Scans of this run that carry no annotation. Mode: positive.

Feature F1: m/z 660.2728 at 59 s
big peaks, 50-100%	246.133
mid-size peaks, 15-50%	228.123 218.138
small peaks, 0-15%	379.177 378.171 264.143 247.137 200.126 133.051 115.038 97.028

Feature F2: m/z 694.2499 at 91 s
big peaks, 50-100%	280.118
mid-size peaks, 15-50%	281.121 252.127 115.038 97.028
small peaks, 0-15%	560.232 412.159 399.114 325.029 315.022 283.118 282.074 262.111 234.111 217.112 181.052 138.064 118.088

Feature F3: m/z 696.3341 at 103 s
big peaks, 50-100%	280.118
mid-size peaks, 15-50%	281.121 234.110
small peaks, 0-15%	696.334 491.158 430.190 413.167 298.128 268.130 262.109 233.098 229.073 228.133 198.091 155.082 120.078 97.027 85.029

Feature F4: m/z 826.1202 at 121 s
big peaks, 50-100%	622.027
mid-size peaks, 15-50%	205.098 188.070
small peaks, 0-15%	623.027 189.069

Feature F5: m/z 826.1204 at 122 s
big peaks, 50-100%	622.029
mid-size peaks, 15-50%	623.030 205.097 188.071
small peaks, 0-15%	189.072 159.090 146.057

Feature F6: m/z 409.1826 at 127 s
big peaks, 50-100%	188.070
mid-size peaks, 15-50%	245.114 146.058
small peaks, 0-15%	278.156 255.951 233.134 209.060 205.105 195.076 189.074 179.032 173.049 157.093 147.067 136.073 129.101 116.064 112.050

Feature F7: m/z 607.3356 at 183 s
big peaks, 50-100%	230.113
mid-size peaks, 15-50%	337.225 231.118
small peaks, 0-15%	594.332 512.305 457.286 400.198 399.200 365.221 261.124 252.133 245.130 213.160 213.085 185.163 183.148 136.076 86.095

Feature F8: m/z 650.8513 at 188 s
big peaks, 50-100%	230.114
mid-size peaks, 15-50%	337.223 300.191 201.123
small peaks, 0-15%	610.333 609.340 594.328 408.193 399.206 366.222 365.216 252.136 231.116 213.086 202.126 183.146 173.127 86.096

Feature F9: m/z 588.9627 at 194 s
big peaks, 50-100%	173.129
mid-size peaks, 15-50%	244.129 201.123 136.076
small peaks, 0-15%	540.743 529.256 516.759 488.182 459.213 300.191 282.179 235.138 228.105 217.136 174.132 147.077 130.045 86.095

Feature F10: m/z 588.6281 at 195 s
big peaks, 50-100%	201.123 173.127
mid-size peaks, 15-50%	244.130 136.074
small peaks, 0-15%	541.276 529.756 529.252 515.756 459.718 459.210 337.151 300.192 263.139 245.127 235.144 202.123 147.078 86.095

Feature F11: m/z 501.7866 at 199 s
big peaks, 50-100%	229.155 136.076
mid-size peaks, 15-50%	384.231 383.230 339.205 286.173 264.131 245.127 217.133 213.159 185.164 183.150 155.081 127.086 86.097
small peaks, 0-15%	235.146 214.162 211.148

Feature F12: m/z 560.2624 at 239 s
big peaks, 50-100%	560.265
small peaks, 0-15%	558.239 551.222 539.250 523.278 434.092 409.205 408.110 371.097 337.255 337.221 308.690 283.744 276.915 270.178 228.119 225.001 213.002

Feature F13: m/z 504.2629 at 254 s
big peaks, 50-100%	504.264
small peaks, 0-15%	487.544 487.257 486.787 486.259 468.247 460.281 458.252 383.873 372.156 370.989 319.023 293.130 260.905 248.132 211.007 156.999 136.067

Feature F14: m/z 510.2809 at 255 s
big peaks, 50-100%	510.280
small peaks, 0-15%	508.245 504.255 492.275 490.720 475.258 474.255 466.298 457.710 430.121 362.951 324.266 304.875 267.122 241.197 213.163 176.068 164.070

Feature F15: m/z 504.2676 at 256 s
big peaks, 50-100%	504.260
mid-size peaks, 15-50%	486.262
small peaks, 0-15%	479.164 476.282 474.190 445.237 401.118 332.801 328.853 322.892 317.891 295.980 265.115 243.028 239.061 228.097 180.890 136.073

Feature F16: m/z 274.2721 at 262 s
big peaks, 50-100%	274.275
mid-size peaks, 15-50%	256.263
small peaks, 0-15%	259.174 257.264 230.243 215.129 210.914 210.118 188.917 172.971 169.014 168.921 135.117 130.886 106.083 102.091 88.073 86.975

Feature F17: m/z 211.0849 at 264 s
big peaks, 50-100%	211.086
mid-size peaks, 15-50%	193.079 86.095
small peaks, 0-15%	189.040 186.008 170.993 169.072 166.121 154.071 149.057 144.005 122.976 95.044 84.960

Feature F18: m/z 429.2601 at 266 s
big peaks, 50-100%	429.259
mid-size peaks, 15-50%	120.083
small peaks, 0-15%	358.993 353.383 349.979 341.206 312.119 281.184 280.956 252.926 223.021 211.143 199.180 198.938 159.113 110.074 98.989 95.088

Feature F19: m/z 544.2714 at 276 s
big peaks, 50-100%	544.267
mid-size peaks, 15-50%	490.343 438.969 314.719
small peaks, 0-15%	469.892 441.055 416.238 405.835 385.933 374.881 356.847 331.918 320.208 265.097 211.096 156.947 101.068 80.946

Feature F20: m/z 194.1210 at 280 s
big peaks, 50-100%	135.045
mid-size peaks, 15-50%	107.048
small peaks, 0-15%	176.893 171.942 171.047 164.995 136.043 133.061 109.098 97.993 84.958

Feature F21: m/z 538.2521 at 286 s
big peaks, 50-100%	538.257
mid-size peaks, 15-50%	520.251 504.237 502.233
small peaks, 0-15%	503.221 424.259 401.259 358.854 323.278 314.943 302.899 288.999 200.955 178.931 120.083 117.066 99.988 87.096

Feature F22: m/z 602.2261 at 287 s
big peaks, 50-100%	544.265
mid-size peaks, 15-50%	578.250
small peaks, 0-15%	558.220 545.273 543.292 539.256 483.014 426.969 352.836 335.191 335.012 267.093 261.144 258.158 206.883 191.037 129.099 84.042

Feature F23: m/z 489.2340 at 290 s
big peaks, 50-100%	465.251 453.258 447.240 431.272
mid-size peaks, 15-50%	489.232 463.242 454.263 452.240 449.279 448.250 445.227 433.238 432.279 185.100 80.947
small peaks, 0-15%	471.281 429.217 145.102

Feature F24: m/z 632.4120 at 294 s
big peaks, 50-100%	355.263
mid-size peaks, 15-50%	465.250 447.242 431.276 373.275 356.267
small peaks, 0-15%	483.263 466.262 448.246 432.279 374.277 245.155

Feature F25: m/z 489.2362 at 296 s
big peaks, 50-100%	465.254 453.264 447.244 431.278 80.947
mid-size peaks, 15-50%	454.257 434.251 433.236 432.281 337.249 82.944
small peaks, 0-15%	483.267 466.248 449.276 437.232 429.221 411.218 241.198

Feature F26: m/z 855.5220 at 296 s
big peaks, 50-100%	855.533
mid-size peaks, 15-50%	465.251 453.263 447.242
small peaks, 0-15%	751.381 719.051 717.868 605.222 517.353 483.263 466.252 452.104 448.248 432.308 355.261 302.159 137.078 102.052

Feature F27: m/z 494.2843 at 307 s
big peaks, 50-100%	494.286
small peaks, 0-15%	465.237 458.168 456.248 431.318 423.188 375.162 359.933 317.911 306.158 282.849 244.926 240.886 220.932 213.155 213.084 90.974 87.101

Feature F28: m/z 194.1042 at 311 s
big peaks, 50-100%	135.045 107.049
mid-size peaks, 15-50%	136.047
small peaks, 0-15%	188.936 170.914 156.973 130.967 118.922 95.052 77.037

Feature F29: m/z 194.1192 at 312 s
big peaks, 50-100%	135.044 107.048
mid-size peaks, 15-50%	136.049 108.051
small peaks, 0-15%	151.058 150.092 140.003 135.092 134.984 134.917 118.921 98.985 96.936 81.032

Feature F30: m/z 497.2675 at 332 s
big peaks, 50-100%	437.192
mid-size peaks, 15-50%	438.198 83.060
small peaks, 0-15%	462.265 454.129 431.148 376.082 352.932 351.171 314.830 298.949 245.917 203.024 161.010 143.000 132.989 124.996 114.968

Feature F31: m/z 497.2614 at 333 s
big peaks, 50-100%	437.195
mid-size peaks, 15-50%	438.195 83.062
small peaks, 0-15%	439.199 437.254 416.095 365.090 352.855 304.121 303.133 254.898 252.865 232.936 208.179 191.046 180.941 173.012 142.999

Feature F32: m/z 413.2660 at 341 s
big peaks, 50-100%	413.269
mid-size peaks, 15-50%	119.084
small peaks, 0-15%	411.242 407.254 395.264 365.882 359.220 331.209 320.882 251.053 248.051 221.863 220.883 211.153 148.033 115.074 114.048

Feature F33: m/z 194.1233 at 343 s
big peaks, 50-100%	135.044
mid-size peaks, 15-50%	107.048
small peaks, 0-15%	150.113 145.086 136.044 133.062 125.955 123.084 121.018 111.936 110.071 108.962 106.073 105.068 98.059 94.066 81.045 77.037

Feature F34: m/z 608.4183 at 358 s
big peaks, 50-100%	357.279
mid-size peaks, 15-50%	449.258 431.249 358.284
small peaks, 0-15%	468.269 467.269 450.258 412.272 215.180

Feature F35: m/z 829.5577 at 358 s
big peaks, 50-100%	437.263
mid-size peaks, 15-50%	438.267 437.191 415.285
small peaks, 0-15%	829.553 440.276 439.264 438.198 435.246 184.073

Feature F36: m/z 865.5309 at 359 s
big peaks, 50-100%	473.241
mid-size peaks, 15-50%	475.241 474.245 437.263
small peaks, 0-15%	824.546 479.265 476.246 439.267 438.271 415.285 357.285 337.280 82.944 80.948

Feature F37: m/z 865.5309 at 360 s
big peaks, 50-100%	473.238
mid-size peaks, 15-50%	475.238 474.244 437.261 80.947
small peaks, 0-15%	477.241 476.232 471.218 438.263 415.277 359.281 357.281 82.944

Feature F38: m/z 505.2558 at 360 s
big peaks, 50-100%	437.264
mid-size peaks, 15-50%	449.260 438.267 431.248 413.239
small peaks, 0-15%	505.262 503.406 503.293 491.310 455.277 452.205 449.214 447.281 422.727 415.276 379.161 364.155 147.101

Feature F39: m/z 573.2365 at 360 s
big peaks, 50-100%	437.263
mid-size peaks, 15-50%	505.253 438.266
small peaks, 0-15%	552.771 521.248 515.291 487.274 450.714 449.254 440.899 428.222 390.363 371.686 358.279 346.849 227.171 196.143 159.093

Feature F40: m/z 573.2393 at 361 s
big peaks, 50-100%	437.260
mid-size peaks, 15-50%	438.269
small peaks, 0-15%	508.213 506.258 505.258 505.189 449.269 439.265 438.230 437.129 435.740 432.261 431.258 415.289 357.286 347.967 330.893 314.134

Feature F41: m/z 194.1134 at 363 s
big peaks, 50-100%	135.043 107.047
small peaks, 0-15%	166.007 153.022 136.047 109.061 91.051

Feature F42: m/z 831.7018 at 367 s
big peaks, 50-100%	184.073
mid-size peaks, 15-50%	185.073
small peaks, 0-15%	785.783 698.266 643.993 546.920 498.919 453.176 415.988 318.918 301.201 283.017 271.019 232.915 200.955 186.072 164.106 140.066

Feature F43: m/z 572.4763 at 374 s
big peaks, 50-100%	424.137 375.211 322.918 232.207 226.946 208.105 162.999 151.078 128.954 91.048
mid-size peaks, 15-50%	557.155 554.665 532.436 519.281 396.097 379.046 216.925 106.964

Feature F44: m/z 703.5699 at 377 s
big peaks, 50-100%	184.072
mid-size peaks, 15-50%	226.951 158.967
small peaks, 0-15%	666.852 661.371 463.875 446.918 433.227 407.194 364.218 312.860 264.934 262.069 224.877 216.923 200.948 184.890 104.107

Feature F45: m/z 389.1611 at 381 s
big peaks, 50-100%	323.074 287.056 248.046 247.045
mid-size peaks, 15-50%	271.028 269.046 229.036 211.024 91.052
small peaks, 0-15%	369.293 346.138 324.074 314.340 305.064 289.035 212.022 171.012 111.083

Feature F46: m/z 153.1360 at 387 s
big peaks, 50-100%	153.138
mid-size peaks, 15-50%	125.107 96.080
small peaks, 0-15%	151.084 111.092

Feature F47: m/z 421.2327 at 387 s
big peaks, 50-100%	419.181
mid-size peaks, 15-50%	321.143
small peaks, 0-15%	405.271 377.250 285.109 231.135 221.060 216.913 203.043 195.121 149.023 147.012 146.980 83.060 82.942 80.947

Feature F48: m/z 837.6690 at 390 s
big peaks, 50-100%	226.952 184.072
mid-size peaks, 15-50%	780.584 778.592 773.029 655.625 654.611 586.596 430.915 200.950 185.074
small peaks, 0-15%	833.736 743.172 656.621 405.209 278.884 204.078 83.052

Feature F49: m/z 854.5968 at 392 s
big peaks, 50-100%	794.606
mid-size peaks, 15-50%	854.588 852.678 796.606 795.601 670.633 668.633 378.928 366.141 204.087 184.072
small peaks, 0-15%	851.656 810.704 783.196 653.031 649.704 226.961 205.089

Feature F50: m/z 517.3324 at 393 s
big peaks, 50-100%	517.336
mid-size peaks, 15-50%	184.889
small peaks, 0-15%	515.345 497.424 485.341 459.330 404.860 398.876 395.371 314.891 283.043 250.891 245.150 201.025 163.071 130.965 128.951 90.977

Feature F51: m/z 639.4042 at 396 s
big peaks, 50-100%	639.409
small peaks, 0-15%	637.109 622.083 363.845 323.310 312.829 311.336 311.297 309.134 302.003 200.954 197.131 190.969 184.891 184.076 158.966 144.083 90.972

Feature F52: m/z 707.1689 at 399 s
big peaks, 50-100%	184.073
mid-size peaks, 15-50%	707.170
small peaks, 0-15%	185.078

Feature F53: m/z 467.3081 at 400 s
big peaks, 50-100%	467.309
mid-size peaks, 15-50%	429.296
small peaks, 0-15%	464.305 429.374 407.241 391.279 381.194 369.151 271.163 269.308 266.982 263.860 244.153 212.237 193.101 184.006 130.956 128.953

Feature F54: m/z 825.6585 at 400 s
big peaks, 50-100%	184.072
mid-size peaks, 15-50%	766.576 643.580
small peaks, 0-15%	823.664 767.589 764.598 642.583 640.608 488.904 422.877 362.925 355.272 352.923 314.234 226.948 185.077 146.977 86.095

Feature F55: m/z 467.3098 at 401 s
big peaks, 50-100%	467.311
mid-size peaks, 15-50%	464.412
small peaks, 0-15%	406.157 401.162 369.354 350.978 347.229 338.237 334.214 328.316 295.157 295.116 261.146 226.874 197.077 135.119 123.118 84.080

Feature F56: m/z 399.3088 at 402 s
big peaks, 50-100%	399.310
mid-size peaks, 15-50%	184.083
small peaks, 0-15%	384.454 343.226 333.226 298.271 287.121 264.262 250.998 185.077 184.994 162.096 128.951 98.095 83.060

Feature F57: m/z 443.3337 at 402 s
big peaks, 50-100%	443.339
small peaks, 0-15%	440.395 434.716 399.251 385.197 370.269 369.273 343.230 224.877 207.030 186.889 184.076 175.024 155.079 151.148 149.053

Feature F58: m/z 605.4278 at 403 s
big peaks, 50-100%	605.426
mid-size peaks, 15-50%	200.952
small peaks, 0-15%	603.344 447.906 360.852 352.834 345.243 343.219 336.922 313.257 268.951 264.929 263.905 226.962 185.114 176.038 158.961 128.951

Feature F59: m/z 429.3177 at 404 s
big peaks, 50-100%	429.318 90.976
mid-size peaks, 15-50%	158.963
small peaks, 0-15%	427.276 427.145 411.014 409.095 311.289 226.948 198.043 174.133 169.034 163.104 159.966 149.016 127.083 118.972 92.982

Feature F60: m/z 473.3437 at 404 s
big peaks, 50-100%	473.349
mid-size peaks, 15-50%	200.952
small peaks, 0-15%	471.333 471.291 470.382 437.270 431.324 329.180 282.073 277.109 247.982 242.845 219.215 213.055 158.095 157.064 132.964 80.948

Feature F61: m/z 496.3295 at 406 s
big peaks, 50-100%	496.329 158.964
mid-size peaks, 15-50%	226.950 90.976
small peaks, 0-15%	494.365 493.805 493.444 493.217 455.217 448.977 405.211 352.276 346.791 251.103 246.851 227.951 184.887 86.096

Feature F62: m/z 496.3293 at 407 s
big peaks, 50-100%	496.329 226.953
mid-size peaks, 15-50%	158.964 90.976
small peaks, 0-15%	494.375 493.304 481.297 473.399 451.278 449.373 433.305 360.315 358.239 355.271 294.938 249.110 230.248 184.892

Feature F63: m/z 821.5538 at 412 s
big peaks, 50-100%	184.073
mid-size peaks, 15-50%	821.552
small peaks, 0-15%	767.555 766.576 643.568 642.578 641.602 640.610 638.604 560.507 398.366 342.888 282.289 226.948 186.081 185.076 146.983

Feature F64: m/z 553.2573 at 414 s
big peaks, 50-100%	553.258
small peaks, 0-15%	551.633 551.399 550.633 534.569 486.343 438.272 419.180 359.185 350.936 301.119 300.073 253.267 226.954 216.926 200.954 165.115 128.951

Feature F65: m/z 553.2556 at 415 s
big peaks, 50-100%	553.257
small peaks, 0-15%	551.633 550.623 437.259 420.200 419.179 302.026 299.202 296.333 267.123 217.077 216.919 182.900 158.960 123.087 95.081 90.976 80.946

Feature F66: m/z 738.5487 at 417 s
big peaks, 50-100%	738.549 184.072
mid-size peaks, 15-50%	672.626
small peaks, 0-15%	736.485 735.523 673.627 673.504 558.475 367.351 185.074 90.976 86.096

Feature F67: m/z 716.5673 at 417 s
big peaks, 50-100%	264.270 184.074
mid-size peaks, 15-50%	536.496 252.269 200.955
small peaks, 0-15%	713.451 698.547 519.518 518.487 378.914 336.929 282.282 272.262 265.270 242.941 226.954 174.953 158.964

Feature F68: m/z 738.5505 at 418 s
big peaks, 50-100%	738.549 184.073
small peaks, 0-15%	735.536 692.515 691.510 673.501 672.631 264.927 226.951 200.955 185.075

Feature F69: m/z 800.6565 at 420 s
big peaks, 50-100%	184.072
mid-size peaks, 15-50%	264.268
small peaks, 0-15%	620.592 603.582 602.582 336.925 282.278 265.273 253.272 252.268 226.949 185.076

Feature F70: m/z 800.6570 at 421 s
big peaks, 50-100%	264.268 184.072
small peaks, 0-15%	620.604 604.590 603.591 602.590 282.277 265.272 253.270 252.269 226.951 200.953 185.077 86.095

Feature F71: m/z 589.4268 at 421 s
big peaks, 50-100%	589.428
mid-size peaks, 15-50%	587.542 320.863
small peaks, 0-15%	587.655 511.813 503.338 457.340 435.214 393.036 314.263 308.192 249.917 226.954 216.927 200.947 184.888 173.023 90.977

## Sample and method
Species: Cutibacterium acnes
Mass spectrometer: maXis
Material: bacterial culture
Time: 72 h anaerobic incubation
Method: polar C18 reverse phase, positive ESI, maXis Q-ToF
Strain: Propionibacterium acnes HL059PA2
Extract: methanol
Medium: fecal culture medium with bile salts
Title: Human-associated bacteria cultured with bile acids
